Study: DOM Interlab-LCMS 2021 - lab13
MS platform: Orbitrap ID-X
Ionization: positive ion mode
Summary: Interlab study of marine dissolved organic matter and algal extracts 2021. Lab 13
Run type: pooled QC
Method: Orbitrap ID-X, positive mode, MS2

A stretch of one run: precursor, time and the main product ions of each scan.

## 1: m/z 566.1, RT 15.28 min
282.6;100, 310.6;98, 566.1;61, 281.6;30, 309.6;29, 327.7;28, 299.6;28, 311.6;22, 283.6;20, 328.7;7

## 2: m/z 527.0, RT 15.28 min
327.5;100, 89.1;77, 133.2;73, 328.5;19, 527.0;18, 177.3;17, 173.5;11, 509.9;6, 134.2;5, 90.2;5

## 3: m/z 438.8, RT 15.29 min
239.4;100, 89.1;53, 133.2;41, 240.4;8, 421.8;7, 177.3;7, 195.3;5, 151.2;4

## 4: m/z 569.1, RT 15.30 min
282.6;100, 538.1;57, 281.6;38, 299.6;35, 539.1;35, 283.6;21, 173.5;14, 300.6;9, 569.1;4

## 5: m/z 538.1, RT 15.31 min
282.6;100, 299.6;39, 538.1;38, 281.6;36, 283.6;21, 300.6;9

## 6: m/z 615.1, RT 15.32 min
89.1;100, 133.2;90, 415.7;78, 615.1;33, 177.3;24, 173.5;22, 416.7;17, 134.2;6, 221.4;5, 87.1;4

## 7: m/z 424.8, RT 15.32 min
239.4;100, 89.1;58, 133.2;47, 407.7;13, 195.3;10, 177.3;9, 240.4;9, 71.2;4, 151.2;4, 101.2;4

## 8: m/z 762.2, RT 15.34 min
762.2;100, 585.0;31, 233.4;28, 567.9;25, 586.0;18, 762.3;18, 569.9;16, 762.6;13, 173.5;12, 311.6;12

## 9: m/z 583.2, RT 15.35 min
282.6;100, 538.1;65, 299.6;42, 539.1;39, 281.6;36, 283.6;19, 300.6;9

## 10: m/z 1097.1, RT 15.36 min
561.1;100, 173.5;62, 560.1;56, 562.1;46, 173.5;18, 569.9;6, 687.8;6, 1030.4;5, 457.4;5, 376.3;5

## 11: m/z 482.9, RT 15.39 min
283.5;100, 89.1;61, 133.2;49, 177.3;15, 284.5;13, 465.8;8, 173.5;8, 482.9;6, 130.2;5, 239.4;4

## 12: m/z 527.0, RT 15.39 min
327.5;100, 133.2;82, 89.1;78, 173.5;28, 328.5;21, 527.0;20, 177.3;20, 509.9;6, 283.5;5, 173.5;5

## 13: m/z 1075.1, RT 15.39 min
282.6;100, 538.1;57, 539.1;46, 281.6;36, 299.6;33, 283.6;28, 300.6;9, 355.4;5, 285.3;3, 173.5;3

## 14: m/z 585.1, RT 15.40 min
371.6;100, 89.1;69, 133.2;67, 540.1;59, 585.1;32, 177.3;29, 283.6;24, 372.6;22, 173.5;17, 284.6;14

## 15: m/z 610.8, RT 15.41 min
355.4;100, 239.3;33, 311.6;31, 566.1;30, 356.4;28, 299.4;27, 285.3;20, 610.8;19, 282.6;18, 114.2;18

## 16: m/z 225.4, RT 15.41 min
118.1;100, 162.1;46, 141.1;45, 117.1;31, 185.2;27, 144.1;27, 140.1;23, 100.1;18, 99.1;11, 225.4;8

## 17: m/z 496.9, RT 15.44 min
283.5;100, 89.1;44, 133.2;38, 284.5;13, 177.3;11, 479.9;6, 496.9;6, 173.5;5, 173.5;4, 195.3;4

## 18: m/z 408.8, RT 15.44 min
195.3;100, 89.1;41, 133.2;24, 173.5;12, 173.5;11, 196.3;7, 177.3;7, 151.2;5, 391.7;4, 197.4;4

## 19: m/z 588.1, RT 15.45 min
588.1;100, 173.5;19, 283.5;17, 269.5;4, 297.6;3, 173.6;3, 311.6;2, 255.5;2, 89.1;1, 192.2;1

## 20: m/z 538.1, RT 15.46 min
282.6;100, 538.1;37, 281.6;31, 299.6;28, 283.6;21, 300.6;6

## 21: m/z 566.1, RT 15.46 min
311.6;100, 283.6;97, 282.6;88, 310.6;77, 328.7;31, 300.6;31, 299.6;30, 282.6;30, 281.6;29, 310.6;29

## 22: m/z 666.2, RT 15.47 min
337.6;100, 173.5;23, 338.6;19, 173.5;13, 666.2;11, 107.2;9, 116.2;8, 130.3;8, 95.2;7, 560.1;6

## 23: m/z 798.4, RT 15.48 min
798.4;100, 173.5;91, 515.9;17, 371.3;11, 362.6;9, 231.1;9, 218.1;8, 185.4;7, 113.4;6, 112.0;6

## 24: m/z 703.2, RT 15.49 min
355.4;100, 356.4;85, 372.5;60, 299.4;56, 371.5;52, 359.4;51, 430.5;47, 360.4;43, 223.3;43, 285.3;41

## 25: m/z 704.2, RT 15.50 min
357.4;100, 355.4;88, 371.5;56, 285.3;54, 361.4;54, 704.3;52, 431.5;52, 223.3;51, 299.4;50, 356.4;50

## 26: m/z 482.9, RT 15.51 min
283.5;100, 89.1;59, 133.2;48, 177.3;15, 284.5;12, 465.8;8, 482.9;7, 130.2;5, 195.3;4, 173.5;4

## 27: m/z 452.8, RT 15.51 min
239.4;100, 89.1;41, 133.2;39, 173.5;10, 177.3;9, 240.4;7, 435.8;6, 151.2;6, 195.3;4

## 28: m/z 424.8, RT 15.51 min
239.4;100, 89.1;72, 133.2;48, 407.7;13, 177.3;12, 195.3;9, 240.4;8, 173.5;7, 151.2;5, 146.8;4

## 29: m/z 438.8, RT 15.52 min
239.4;100, 89.1;42, 133.2;38, 240.4;8, 173.5;7, 177.3;6, 130.2;5, 421.8;5, 195.3;4, 151.2;3

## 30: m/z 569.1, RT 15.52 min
282.6;100, 538.1;72, 539.1;41, 281.6;39, 299.6;39, 283.6;22, 300.6;11, 173.5;8
